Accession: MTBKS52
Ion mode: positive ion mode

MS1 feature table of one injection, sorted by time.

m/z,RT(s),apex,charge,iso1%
101.512,478,4.1e0,-,-
201.010,478,2.4e1,-,-
127.967,478,5.1e0,-,-
531.313,478,5.1e0,-,-
241.891,479,1.5e1,-,-
172.001,480,8.1e0,-,-
130.005,480,7.1e0,-,-
183.995,480,7.0e0,-,-
102.504,480,4.1e0,-,-
143.967,481,9.4e0,-,-
149.959,481,6.1e0,-,-
111.986,481,2.0e1,-,-
182.988,482,2.5e1,-,-
139.990,482,1.9e1,-,-
153.126,483,4.1e0,-,-
485.287,483,9.1e0,-,-
112.961,484,8.1e0,-,-
156.006,484,6.1e0,-,-
154.998,485,2.7e1,-,-
102.095,485,2.4e1,-,-
159.971,485,1.4e1,-,-
149.956,485,9.1e0,-,-
112.522,485,5.1e0,-,-
111.521,485,1.3e1,-,-
142.972,486,1.2e1,-,-
155.002,487,3.9e1,-,-
114.969,487,9.1e0,-,-
109.530,487,3.0e0,-,-
185.983,487,1.7e1,-,-
241.888,487,1.5e1,-,-
139.030,488,4.1e0,-,-
143.964,488,1.8e1,-,-
100.507,488,1.2e1,-,-
201.009,489,3.0e1,-,-
159.966,489,1.1e1,-,-
147.967,489,6.1e0,-,-
156.988,489,9.1e0,-,-
156.000,489,4.1e0,-,-
109.024,489,3.0e0,-,-
186.958,490,3.3e1,-,-
130.017,491,1.0e1,-,-
111.989,491,1.9e1,-,-
158.008,491,1.3e1,-,-
176.981,492,5.1e0,-,-
110.520,492,5.1e0,-,-
165.997,493,6.1e0,-,-
149.022,493,6.1e0,-,-
182.989,493,2.8e1,-,-
193.163,493,5.7e0,-,-
139.029,493,4.1e0,-,-
313.271,495,3.0e0,-,-
110.022,496,2.7e1,-,-
113.017,496,1.0e1,-,-
243.889,496,6.1e0,-,-
186.964,496,3.7e1,-,-
184.989,497,1.1e1,-,-
107.073,497,5.1e0,-,-
427.129,497,4.1e0,-,-
236.946,497,5.1e0,-,-
179.000,497,4.1e0,-,-
153.008,497,3.0e0,-,-
130.004,498,4.1e0,-,-
101.010,498,4.1e0,-,-
158.010,498,1.1e1,-,-
112.956,498,7.1e0,-,-
100.012,498,5.0e0,-,-
109.524,498,3.0e0,-,-
102.016,499,5.1e0,-,-
101.015,499,4.1e0,-,-
102.135,499,3.0e0,-,-
112.520,499,8.1e0,-,-
228.206,501,1.5e1,-,-
159.970,501,1.2e1,-,-
142.969,501,9.6e0,-,-
130.971,502,3.8e1,-,-
154.999,502,2.9e1,-,-
185.990,502,1.9e1,-,-
102.136,502,4.1e0,-,-
171.995,503,1.1e1,-,-
139.990,503,2.0e1,-,-
467.276,503,1.0e1,-,-
236.946,503,6.0e0,-,-
153.980,503,4.1e0,-,-
117.931,504,4.1e0,-,-
160.986,504,4.1e0,-,-
258.894,504,1.1e1,-,-
155.002,506,2.9e1,-,-
111.984,506,1.8e1,-,-
303.886,506,9.1e0,-,-
201.012,507,2.2e1,-,-
111.521,507,1.4e1,-,-
112.961,507,1.0e1,-,-
184.987,507,1.0e1,-,-
102.017,507,4.1e0,-,-
159.966,507,1.5e1,-,-
182.985,508,2.6e1,-,-
145.979,508,5.1e0,-,-
100.509,509,1.7e1,-,-
337.261,509,6.1e0,-,-
102.093,509,1.6e1,-,-
